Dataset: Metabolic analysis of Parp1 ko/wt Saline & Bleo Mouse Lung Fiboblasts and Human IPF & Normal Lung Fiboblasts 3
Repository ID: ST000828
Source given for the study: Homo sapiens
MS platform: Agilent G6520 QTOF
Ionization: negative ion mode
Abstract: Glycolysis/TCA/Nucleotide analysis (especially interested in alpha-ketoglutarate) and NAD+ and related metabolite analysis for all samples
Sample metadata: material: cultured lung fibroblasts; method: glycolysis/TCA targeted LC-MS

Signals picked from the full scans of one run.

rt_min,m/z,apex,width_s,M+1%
17.38,316.978,1.9e3,20,-
17.39,356.989,6.1e3,10,-
17.39,174.941,2.9e3,8,-
17.41,606.072,3.0e4,13,20
17.43,644.028,2.3e3,14,-
17.43,784.148,2.2e3,16,42
17.43,302.530,2.1e3,7,-
17.44,288.950,2.3e3,11,-
17.46,322.043,1.1e4,13,-
17.46,168.989,2.2e3,22,-
17.46,305.042,2.2e3,23,-
17.48,565.046,3.0e4,13,21
17.48,603.001,3.5e3,13,22
17.49,664.115,3.8e3,14,25
17.49,587.025,2.4e3,15,-
17.54,333.090,4.8e3,12,23
17.54,255.113,4.7e3,13,18
17.54,425.078,3.5e3,13,-
17.61,346.054,9.0e4,15,13
17.61,404.013,3.7e3,14,21
17.61,424.031,2.0e3,19,-
17.63,256.235,1.9e3,267,-
17.64,217.002,3.7e3,232,-
17.64,421.984,1.9e3,15,-
17.66,419.987,3.9e3,15,-
17.66,693.116,3.9e3,12,29
17.66,670.088,3.5e3,8,28
17.66,247.041,3.2e3,23,-
17.68,165.019,4.1e3,14,-
17.68,396.960,1.9e3,13,-
17.69,380.987,1.8e3,10,-
17.71,323.027,4.6e4,15,12
17.71,121.029,4.6e3,14,12
17.73,200.985,2.4e3,15,-
17.74,232.923,2.6e3,13,-
17.79,444.029,3.0e3,14,14
17.79,421.002,2.1e3,16,-
17.84,154.942,3.0e3,6,-
17.84,112.936,2.0e3,10,-
17.91,216.928,2.5e3,14,-
17.94,174.946,1.4e4,19,-
17.94,234.913,3.6e3,13,-
17.94,252.923,1.9e3,11,-
17.96,176.937,2.8e3,12,-
17.96,194.945,2.4e3,17,-
17.99,154.941,3.4e3,11,-
18.04,959.984,1.8e3,60,-
18.11,232.923,4.3e3,70,-
18.11,286.910,2.5e3,12,-
18.11,210.930,1.9e3,24,-
18.13,286.912,2.3e3,23,-
18.26,194.905,3.4e3,21,-
18.28,208.933,4.3e3,73,-
18.31,134.893,1.1e4,15,-
18.34,611.142,8.6e3,16,25
18.34,136.890,4.7e3,19,14
18.36,649.098,2.0e3,16,30
18.48,286.909,2.0e3,14,-
18.53,362.049,1.6e4,15,15
18.53,136.887,1.9e3,7,-
18.58,134.864,2.9e3,68,-
18.61,457.156,2.0e4,15,-
18.61,346.120,1.8e3,19,-
18.66,458.159,4.6e3,15,-
18.66,132.867,2.7e3,92,-
18.66,261.067,2.5e3,13,-
18.79,248.037,2.1e3,15,-
18.89,343.071,3.2e3,23,-
18.89,286.911,2.1e3,38,-
18.91,347.038,2.3e4,16,14
18.91,384.994,3.5e3,16,15
18.91,261.059,1.8e3,17,-
18.96,247.041,5.4e3,69,-
18.98,959.994,2.1e3,21,-
19.01,210.928,2.5e3,59,-
19.04,249.035,2.7e3,68,-
19.08,275.016,7.2e3,15,-
19.08,312.970,1.9e3,16,-
19.26,742.065,2.1e3,18,-
19.28,780.026,1.8e3,50,-
19.31,116.025,7.6e3,19,-
19.33,294.992,3.2e3,23,-
19.33,301.012,2.5e3,19,-
19.34,196.035,2.1e3,19,-
19.36,191.019,8.6e4,20,7
19.36,197.039,5.6e4,20,-
19.39,111.008,4.3e3,19,15
19.41,184.985,5.3e3,18,-
19.46,129.019,3.7e3,17,-
19.48,173.005,3.5e3,26,-
19.49,579.025,8.7e3,18,23
19.51,616.980,2.4e3,17,23
19.53,157.122,1.9e3,85,-
19.53,156.989,1.8e3,213,-
19.64,210.924,2.2e3,9,-
19.69,402.009,6.3e3,17,-
19.78,286.911,2.1e3,42,-
19.81,249.035,2.7e3,84,-
19.99,134.892,1.9e3,76,-
20.03,463.976,1.0e4,17,14
20.03,537.908,2.1e3,18,-
20.04,402.993,1.6e4,16,13
20.04,441.037,5.9e3,16,-
20.04,440.949,3.4e3,16,-
20.08,426.020,5.3e4,17,13
20.11,959.994,3.6e3,6,19
20.13,448.002,2.6e3,16,-
20.14,499.951,1.9e3,15,-
20.16,440.130,2.8e3,21,-
20.39,210.927,2.6e3,58,-
20.41,807.991,2.3e3,14,-
20.41,896.014,2.3e3,7,-
20.41,605.996,2.0e3,140,-
20.46,174.954,2.1e3,58,-
20.49,368.998,3.0e3,16,-
20.56,360.970,3.1e3,17,-
20.56,339.992,3.0e3,19,-
20.58,210.927,2.9e3,22,-
20.59,376.943,1.4e4,17,9
20.61,338.987,4.3e4,17,-
20.91,442.015,1.3e4,18,14
20.91,479.971,2.4e3,16,26
21.09,210.926,3.3e3,10,-
21.21,371.536,2.0e3,15,-
21.24,338.989,2.3e3,27,-
21.26,426.020,1.9e3,24,-
21.31,173.956,1.9e3,22,-
21.43,258.920,2.6e3,47,-
21.54,481.974,4.6e3,18,17
21.56,249.037,2.4e3,89,18
21.73,908.051,1.9e3,264,-
21.89,520.916,4.1e3,17,13
21.89,402.993,3.7e3,18,14
21.91,482.959,1.3e4,18,13
22.04,544.942,2.0e3,18,-
22.08,505.986,5.3e4,18,14
22.08,581.902,2.5e3,20,-
22.09,543.942,1.5e4,19,-
22.09,426.021,1.0e4,18,-
22.09,306.075,1.9e3,20,-
22.11,527.968,3.6e3,18,22
22.11,565.929,1.9e3,19,-
22.18,544.946,2.2e3,17,-
22.68,173.957,2.5e3,117,-
22.86,312.907,1.8e3,45,-
22.91,559.937,2.3e3,19,17
22.93,442.014,2.9e3,16,-
22.96,521.981,8.3e3,19,17
23.13,286.910,3.2e3,195,-
23.51,330.916,2.2e3,114,-
23.58,286.911,3.2e3,211,-
23.93,312.907,2.4e3,181,-
24.33,210.929,4.4e3,299,-
24.66,1062.017,2.9e3,364,-
24.88,336.897,2.4e3,259,-
24.99,959.990,2.8e3,5,-
25.19,174.954,2.7e3,240,-
25.31,232.924,6.6e3,444,-
25.31,258.920,5.0e3,263,-
25.64,959.993,1.9e3,14,-
25.71,136.936,2.9e3,369,-
25.99,330.916,2.4e3,159,-
26.23,210.930,3.9e3,48,-
26.23,312.906,1.9e3,30,-
26.33,208.934,8.1e3,405,-
26.63,174.955,2.7e3,116,-
26.71,172.957,2.3e4,391,-
26.73,154.946,1.1e4,373,-
26.73,173.957,2.7e3,253,-
26.93,261.056,2.0e3,48,-
26.94,908.052,1.9e3,113,-
27.09,959.992,2.3e3,8,-
27.13,281.248,1.8e3,20,-
27.16,256.236,4.3e3,103,-
27.16,241.216,3.4e3,49,-
27.21,311.168,7.0e3,100,21
27.23,235.180,2.3e3,91,-
27.41,807.988,1.9e3,15,-
29.11,232.924,2.4e3,120,-
30.01,193.053,1.9e3,187,-
30.19,605.996,1.9e3,21,-
30.46,210.928,2.1e3,7,13
30.61,785.978,2.9e3,5,-
30.63,807.989,2.6e3,14,-
30.86,249.035,4.5e3,229,-
31.18,210.930,1.9e3,49,-
31.61,210.931,1.9e3,56,-
32.04,959.978,2.6e3,17,-
32.06,807.989,1.8e3,80,-
32.68,285.100,3.0e3,350,11
32.74,311.169,1.9e3,21,-
32.86,210.931,1.8e3,51,-
33.83,959.979,4.3e3,11,-
33.83,581.956,3.2e3,5,-
33.83,691.973,2.5e3,90,-
33.83,983.997,2.5e3,128,-
34.33,208.933,2.9e3,22,-
34.36,805.985,1.4e5,4,18
34.36,896.016,9.0e3,4,-
34.36,785.978,6.8e3,7,-
